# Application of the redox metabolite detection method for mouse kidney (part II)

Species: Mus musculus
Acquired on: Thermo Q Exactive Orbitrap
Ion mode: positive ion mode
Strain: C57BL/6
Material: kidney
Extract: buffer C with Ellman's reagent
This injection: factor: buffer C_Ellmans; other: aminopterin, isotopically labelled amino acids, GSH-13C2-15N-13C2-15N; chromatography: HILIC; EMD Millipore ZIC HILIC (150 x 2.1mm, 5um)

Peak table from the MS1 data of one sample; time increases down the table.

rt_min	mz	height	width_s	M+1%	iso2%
3.49	226.020	1.2e5	20	-	-
3.49	111.493	1.2e5	22	-	-
3.49	178.131	1.1e5	41	-	-
3.49	288.119	1.0e5	16	-	-
3.49	169.122	9.8e4	16	-	-
3.49	200.184	9.2e4	31	-	-
3.49	351.169	8.3e4	9	-	-
3.52	446.010	5.3e5	19	-	-
3.52	233.149	4.5e5	28	-	-
3.52	410.940	4.1e5	23	-	-
3.52	446.004	2.8e5	15	-	-
3.52	153.091	6.9e4	30	-	-
3.54	253.118	1.6e5	36	-	-
3.57	449.969	4.3e5	22	-	-
3.57	270.060	2.4e5	22	-	-
3.57	147.076	1.3e5	23	-	-
3.57	848.769	9.5e4	9	-	-
3.57	428.951	8.2e4	19	-	-
3.57	187.096	7.5e4	23	-	-
3.57	767.577	7.4e4	12	-	-
3.59	139.050	5.5e5	22	-	-
3.59	319.138	5.4e5	25	-	-
3.59	121.040	4.1e5	23	-	-
3.59	841.950	1.7e5	13	-	-
3.59	154.061	1.3e5	20	-	-
3.59	489.398	1.2e5	26	-	-
3.59	288.180	1.1e5	25	-	-
3.59	409.183	1.1e5	26	-	-
3.59	416.111	9.9e4	16	-	-
3.59	421.960	9.8e4	29	-	-
3.59	445.729	8.9e4	10	-	-
3.59	78.286	7.8e4	17	-	-
3.59	742.536	6.2e4	10	-	-
3.61	239.175	6.3e5	19	-	-
3.61	306.111	3.8e5	26	19	-
3.61	125.096	3.2e5	26	-	-
3.61	195.076	1.9e5	25	-	-
3.61	459.976	1.4e5	26	-	-
3.61	234.096	1.3e5	32	-	-
3.61	374.228	1.1e5	28	-	-
